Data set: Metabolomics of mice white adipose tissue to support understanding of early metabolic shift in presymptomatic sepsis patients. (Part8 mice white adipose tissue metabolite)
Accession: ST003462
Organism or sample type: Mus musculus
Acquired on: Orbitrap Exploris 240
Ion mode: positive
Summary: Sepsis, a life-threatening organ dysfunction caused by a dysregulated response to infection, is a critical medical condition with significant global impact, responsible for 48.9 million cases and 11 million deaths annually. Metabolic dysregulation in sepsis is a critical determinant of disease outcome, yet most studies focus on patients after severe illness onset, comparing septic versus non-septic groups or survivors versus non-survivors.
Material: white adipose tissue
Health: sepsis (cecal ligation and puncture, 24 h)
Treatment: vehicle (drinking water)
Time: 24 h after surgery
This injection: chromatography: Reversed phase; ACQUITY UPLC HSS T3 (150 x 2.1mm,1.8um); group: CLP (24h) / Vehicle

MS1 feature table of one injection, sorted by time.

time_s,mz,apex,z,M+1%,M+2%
55,309.141,2.4e5,-,-,-
55,447.083,2.0e5,1,26,-
56,302.140,8.2e5,-,-,-
56,85.089,3.8e5,-,-,-
56,172.992,2.1e5,-,-,-
57,75.092,7.5e5,-,-,-
58,147.163,4.5e5,1,10,-
58,246.090,4.1e5,-,-,-
58,208.087,7.7e5,1,9,45
59,118.086,7.8e5,-,-,-
60,112.112,5.1e5,-,-,-
60,248.090,3.0e5,-,-,-
61,130.965,1.3e6,-,-,-
61,216.951,1.3e6,1,12,14
61,86.993,1.2e6,1,14,13
61,101.008,1.2e6,1,13,14
61,234.961,8.6e5,1,16,13
61,105.003,7.4e5,1,14,16
61,102.970,7.3e5,-,-,-
61,132.998,7.2e5,1,4,28
61,218.984,6.9e5,1,25,23
61,148.976,6.7e5,-,-,-
61,116.986,6.5e5,-,-,-
61,232.928,6.3e5,-,-,-
61,214.918,4.8e5,-,-,-
61,254.084,4.5e5,1,8,61
61,68.982,3.9e5,-,-,-
61,114.988,3.6e5,1,15,-
61,232.999,2.6e5,-,-,-
61,120.020,2.3e5,-,-,-
61,301.113,2.2e5,-,-,-
61,147.014,2.1e5,-,-,-
61,86.009,2.1e5,-,-,-
61,346.908,1.9e5,-,-,-
62,117.959,1.3e6,-,-,-
62,89.107,1.2e6,1,4,-
62,248.900,4.8e5,-,-,-
62,73.084,4.1e5,-,-,-
62,125.953,2.4e5,-,-,-
62,311.142,2.0e5,-,-,-
63,103.123,6.0e5,-,-,-
64,133.097,1.6e6,1,6,-
64,116.071,1.4e6,-,-,-
64,115.087,5.1e5,-,-,-
64,70.065,3.0e5,-,-,-
64,627.201,1.9e5,-,-,-
64,261.037,9.1e5,-,-,-
64,177.061,4.3e5,-,-,-
65,191.077,1.6e6,-,-,-
65,298.187,1.3e6,1,16,-
65,174.938,1.3e6,-,-,-
65,106.951,1.2e6,-,-,-
65,158.964,1.2e6,-,-,-
65,287.086,1.0e6,-,-,-
65,83.060,5.3e5,-,-,-
65,134.069,5.0e5,-,-,-
65,113.084,4.2e5,-,-,-
65,305.001,2.4e5,-,-,-
65,336.842,2.2e5,-,-,-
66,212.852,1.7e6,-,-,-
66,190.912,1.7e6,-,-,-
66,164.930,1.6e6,-,-,-
66,223.025,1.3e6,-,-,-
66,124.923,1.1e6,-,-,-
66,142.948,9.6e5,-,-,-
66,174.896,7.9e5,-,-,-
66,158.922,7.5e5,-,-,-
66,248.891,6.8e5,-,-,-
66,283.019,5.9e5,-,-,-
66,276.871,5.5e5,-,-,-
66,275.208,5.3e5,1,11,-
66,320.975,3.2e5,-,-,-
66,156.042,2.7e5,-,-,-
66,84.911,2.3e5,-,-,-
66,174.009,2.2e5,-,-,-
66,171.053,7.9e5,-,-,-
66,155.079,7.4e5,-,-,-
66,120.966,6.6e5,-,-,-
66,298.993,4.5e5,-,-,-
66,185.990,2.6e5,-,-,-
66,297.034,2.2e5,-,-,-
67,130.086,1.5e6,1,6,-
67,142.026,9.8e5,-,-,-
67,275.053,7.3e5,-,-,-
67,243.109,7.0e5,-,-,-
67,164.008,3.8e5,-,-,-
67,205.155,3.1e5,-,-,-
67,84.081,2.9e5,-,-,-
67,261.156,2.8e5,-,-,-
67,204.134,2.5e5,-,-,-
67,234.145,2.1e5,-,-,-
68,76.039,1.3e6,-,-,-
68,185.960,7.7e5,-,-,-
68,223.075,7.4e5,-,-,-
68,209.132,7.4e5,-,-,-
68,417.257,7.3e5,-,-,-
68,173.021,7.1e5,-,-,-
68,98.984,7.1e5,-,-,-
68,169.986,6.8e5,-,-,-
68,161.128,6.0e5,-,-,-
68,155.043,5.1e5,-,-,-
68,243.026,5.1e5,-,-,-
68,195.003,3.3e5,-,-,-
68,109.028,3.0e5,-,-,-
68,213.098,2.3e5,-,-,-
68,148.004,1.5e6,-,-,-
68,86.096,1.3e6,-,-,-
68,170.092,1.2e6,-,-,-
68,88.039,1.1e6,-,-,-
68,108.011,6.9e5,-,-,-
68,163.978,6.1e5,-,-,-
68,116.034,5.5e5,-,-,-
68,87.055,5.1e5,-,-,-
68,178.059,4.0e5,-,-,-
68,157.074,3.5e5,-,-,-
68,74.024,3.4e5,-,-,-
68,191.139,3.1e5,-,-,-
68,127.022,2.0e5,-,-,-
69,222.029,1.8e6,1,6,8
69,275.171,1.6e6,1,10,-
69,367.139,1.3e6,-,-,-
69,251.037,8.9e5,-,-,-
69,185.071,6.5e5,-,-,-
69,125.000,6.1e5,-,-,-
69,109.076,4.9e5,-,-,-
69,196.968,3.2e5,-,-,-
69,335.022,2.5e5,-,-,-
69,262.140,2.3e5,-,-,-
69,216.063,1.8e6,-,-,-
69,218.150,1.3e6,1,10,-
69,198.053,4.9e5,-,-,-
69,220.093,3.1e5,-,-,-
69,193.082,3.0e5,-,-,-
70,84.044,8.4e5,1,13,-
70,189.980,3.3e5,-,-,-
71,248.160,4.1e5,-,-,-
71,102.055,3.6e5,-,-,-
71,74.060,1.6e6,-,-,-
71,227.114,1.3e6,-,-,-
71,326.108,9.6e5,-,-,-
71,101.071,9.2e5,-,-,-
71,290.087,6.5e5,-,-,-
71,308.098,5.5e5,-,-,-
71,169.058,5.2e5,-,-,-
71,247.001,5.1e5,-,-,-
71,276.155,3.3e5,-,-,-
72,116.071,3.9e5,-,-,-
72,221.077,3.9e5,-,-,-
73,377.205,1.2e6,-,-,-
73,247.058,5.4e5,-,-,-
73,441.176,4.2e5,-,-,-
73,132.066,3.2e5,-,-,-
73,158.092,2.9e5,-,-,-
73,176.116,1.9e5,-,-,-
73,537.195,1.3e6,-,-,-
73,157.170,1.2e6,-,-,-
73,125.001,1.1e6,-,-,-
73,153.092,7.7e5,-,-,-
73,358.035,6.5e5,-,-,-
73,247.986,6.4e5,-,-,-
73,210.134,6.2e5,-,-,-
73,553.168,5.2e5,-,-,-
73,124.998,4.3e5,-,-,-
73,285.070,3.9e5,-,-,-
73,71.073,3.2e5,-,-,-
73,130.046,2.3e5,-,-,-
73,191.066,2.1e5,-,-,-
73,204.098,2.1e5,-,-,-
74,170.092,8.8e5,-,-,-
74,262.103,7.8e5,-,-,-
74,198.124,7.3e5,-,-,-
74,180.087,3.4e5,-,-,-
74,106.086,2.0e5,-,-,-
75,104.071,9.5e5,-,-,-
75,234.108,8.0e5,-,-,-
75,262.151,6.1e5,-,-,-
75,232.141,3.0e5,-,-,-
76,122.027,4.5e5,-,-,-
76,243.183,4.3e5,-,-,-
76,249.072,2.8e5,-,-,-
77,105.104,1.5e6,-,-,-
77,207.207,1.4e6,-,-,-
77,244.093,2.2e5,-,-,-
77,257.147,1.2e6,-,-,-
77,203.086,8.2e5,-,-,-
77,203.053,5.0e5,-,-,-
77,205.082,3.8e5,-,-,-
77,222.183,3.1e5,-,-,-
77,285.119,2.0e5,-,-,-
77,219.026,1.9e5,-,-,-
78,217.082,3.0e5,-,-,-
78,156.042,2.7e5,-,-,-
78,140.068,2.2e5,-,-,-
79,117.959,1.3e6,-,-,-
79,363.235,8.4e5,-,-,-
79,159.076,4.4e5,-,-,-
79,176.103,4.4e5,-,-,-
79,241.130,3.6e5,-,-,-
79,166.053,3.6e5,-,-,-
79,237.181,3.0e5,-,-,-
80,168.087,6.9e5,-,-,-
80,146.081,4.2e5,-,-,-
80,198.089,3.2e5,-,-,-
80,150.076,2.8e5,-,-,-
80,164.128,2.7e5,-,-,-
80,259.086,2.6e5,-,-,-
80,133.050,2.0e5,-,-,-
81,260.053,1.7e6,1,9,-
81,177.087,1.1e6,-,-,-
81,222.097,1.0e6,-,-,-
81,465.169,9.6e5,-,-,-
81,138.055,9.3e5,-,-,-
81,168.066,9.2e5,-,-,-
81,147.076,8.7e5,-,-,-
81,184.073,6.4e5,-,-,-
81,126.055,3.7e5,-,-,-
81,144.066,3.6e5,-,-,-
81,286.962,2.5e5,-,-,-
81,201.087,2.2e5,-,-,-
81,90.055,5.4e5,-,-,-
81,303.178,2.0e5,-,-,-
82,86.060,1.2e6,-,-,-
82,170.092,9.7e5,-,-,-
82,144.102,5.8e5,-,-,-
82,276.167,5.1e5,-,-,-
82,69.034,2.4e5,-,-,-
83,192.980,4.8e5,-,-,-
83,115.037,3.6e5,-,-,-
83,290.146,2.2e5,-,-,-
83,204.098,2.0e5,-,-,-
83,341.331,1.4e6,-,-,-
83,172.166,1.1e6,-,-,-
83,69.137,1.0e6,-,-,-
83,111.148,7.6e5,-,-,-
83,288.248,5.8e5,-,-,-
83,191.102,3.1e5,-,-,-
83,119.959,2.8e5,-,-,-
83,193.151,2.8e5,-,-,-
83,173.092,2.4e5,-,-,-
84,85.028,1.6e6,-,-,-
84,163.110,1.4e6,-,-,-
84,279.191,7.5e5,-,-,-
84,275.135,4.1e5,-,-,-
84,203.081,2.6e5,-,-,-
84,114.055,2.5e5,-,-,-
84,68.129,1.9e5,-,-,-
85,69.045,1.2e6,-,-,-
85,248.124,4.4e5,-,-,-
85,88.076,4.1e5,-,-,-
85,73.969,3.7e5,-,-,-
85,263.087,3.1e5,-,-,-
85,245.076,2.8e5,-,-,-
85,404.214,2.8e5,-,-,-
86,235.092,7.0e5,-,-,-
86,263.016,7.0e5,-,-,-
86,224.076,7.0e5,-,-,-
86,242.087,5.9e5,-,-,-
86,89.964,5.6e5,-,-,-
86,189.039,5.3e5,-,-,-
86,76.076,2.6e5,-,-,-
86,289.187,2.1e5,-,-,-
87,304.161,5.1e5,-,-,-
87,278.128,6.3e5,-,-,-
87,144.066,3.4e5,-,-,-
87,114.091,3.0e5,-,-,-
87,382.182,2.5e5,-,-,-
87,126.055,2.0e5,-,-,-
88,222.097,1.8e6,1,11,-
88,244.079,1.8e6,1,8,-
88,400.116,1.1e6,-,-,-
88,161.092,9.0e5,-,-,-
88,260.053,6.2e5,1,10,-
88,162.076,4.2e5,-,-,-
88,221.113,4.2e5,-,-,-
88,205.082,3.1e5,-,-,-
88,231.134,2.0e5,-,-,-
89,465.169,7.9e5,1,20,4
89,215.995,7.4e5,-,-,-
89,399.108,6.1e5,-,-,-
89,285.053,4.2e5,-,-,-
89,120.065,3.1e5,-,-,-
89,506.143,2.0e5,-,-,-
89,186.076,1.5e6,1,9,-
89,137.071,7.0e5,-,-,-
89,168.066,4.3e5,1,11,-
90,189.135,8.3e5,-,-,-
90,173.042,4.9e5,-,-,-
90,236.113,4.1e5,-,-,-
90,219.134,3.2e5,-,-,-
90,218.114,2.6e5,-,-,-
90,168.087,2.2e5,-,-,-
91,176.128,1.4e6,-,-,-
91,69.045,4.3e5,-,-,-
92,192.123,4.5e5,-,-,-
92,73.969,3.6e5,-,-,-
93,133.074,1.8e6,1,4,-
93,332.147,1.6e6,-,-,-
93,134.027,9.4e5,-,-,-
93,218.150,7.0e5,-,-,-
93,345.078,6.6e5,-,-,-
93,162.956,5.8e5,-,-,-
93,102.055,5.5e5,-,-,-
93,276.155,5.1e5,-,-,-
93,232.001,4.1e5,-,-,-
93,249.156,3.5e5,-,-,-
93,88.022,3.3e5,-,-,-
93,163.940,3.2e5,-,-,-
93,262.104,2.9e5,-,-,-
93,187.071,2.8e5,-,-,-
93,87.055,2.5e5,-,-,-
93,130.050,2.0e5,-,-,-
93,97.028,1.9e5,-,-,-
94,191.103,1.7e6,-,-,-
94,201.087,1.5e6,1,8,-
94,249.108,1.1e6,1,14,-
94,286.105,6.5e5,-,-,-
94,276.119,5.6e5,-,-,-
94,148.060,5.5e5,-,-,-
94,218.113,4.6e5,-,-,-
94,244.166,4.4e5,-,-,-
94,317.193,4.1e5,-,-,-
94,143.082,4.0e5,-,-,-
94,179.049,2.7e5,-,-,-
94,130.086,2.6e5,-,-,-
94,200.103,2.6e5,-,-,-
94,405.198,2.3e5,-,-,-
94,173.092,2.3e5,-,-,-
94,161.092,2.3e5,-,-,-
94,250.086,2.3e5,-,-,-
94,298.151,2.2e5,-,-,-
95,255.145,4.5e5,-,-,-
95,260.197,2.2e5,-,-,-
95,169.097,4.3e5,-,-,-
95,215.016,3.8e5,-,-,-
95,193.064,3.4e5,-,-,-
95,189.039,3.3e5,-,-,-
95,242.087,3.2e5,-,-,-
95,152.071,1.9e5,-,-,-
96,117.959,1.5e6,-,-,-
96,361.165,9.4e5,1,14,-
97,459.184,6.7e5,-,-,-
97,521.106,5.9e5,1,19,59
97,252.078,5.0e5,-,-,-
97,80.049,3.8e5,-,-,-
97,132.102,3.8e5,-,-,-
97,513.104,2.7e5,-,-,-
97,302.026,2.5e5,-,-,-
97,292.018,2.1e5,1,19,49
97,104.107,1.3e6,-,-,-
97,277.103,8.3e5,1,12,-
97,259.092,6.7e5,-,-,-
98,84.044,4.8e5,1,5,-
98,99.044,2.2e5,-,-,-
100,217.118,5.3e5,1,10,-
100,175.108,2.5e5,-,-,-
100,114.091,2.8e5,-,-,-
100,217.068,2.6e5,-,-,-
101,163.060,2.5e5,-,-,-
102,188.115,1.6e6,2,19,-
102,375.224,1.2e6,1,17,-
102,260.172,3.4e5,-,-,-
104,248.113,9.6e5,1,11,-
105,127.073,4.0e5,-,-,-
105,80.049,8.6e5,-,-,-
105,69.045,3.9e5,-,-,-
105,302.067,2.1e5,-,-,-
105,204.147,2.0e5,-,-,-
107,232.129,1.3e6,1,10,-
107,317.193,4.5e5,1,14,-
108,216.140,1.6e6,2,21,-
108,305.182,4.9e5,-,-,-
108,73.969,3.1e5,-,-,-
108,173.092,2.6e5,-,-,-
108,201.052,2.0e5,-,-,-
108,431.273,4.9e5,-,-,-
108,360.224,3.5e5,1,15,-
108,375.709,3.4e5,2,39,-
108,81.047,2.7e5,-,-,-
109,324.059,1.1e6,1,10,-
109,255.097,1.1e6,1,10,-
109,123.055,7.4e5,1,6,-
109,253.129,4.1e5,-,-,-
109,112.050,2.3e5,-,-,-
110,218.011,7.3e5,-,-,-
110,405.155,4.9e5,-,-,-
110,289.084,4.2e5,-,-,-
110,693.233,2.6e5,-,-,-
110,369.188,2.0e5,1,22,-
110,431.236,4.0e5,-,-,-
111,177.087,6.4e5,-,-,-
111,278.153,4.6e5,1,14,-
112,289.187,6.4e5,1,14,-
112,144.048,4.6e5,-,-,-
112,347.204,4.0e5,-,-,-
112,287.117,2.7e5,-,-,-
113,325.043,1.6e6,1,10,-
113,222.112,1.1e6,1,12,5
113,245.113,7.5e5,1,9,-
113,256.275,4.3e5,-,-,-
113,167.091,4.3e5,-,-,-
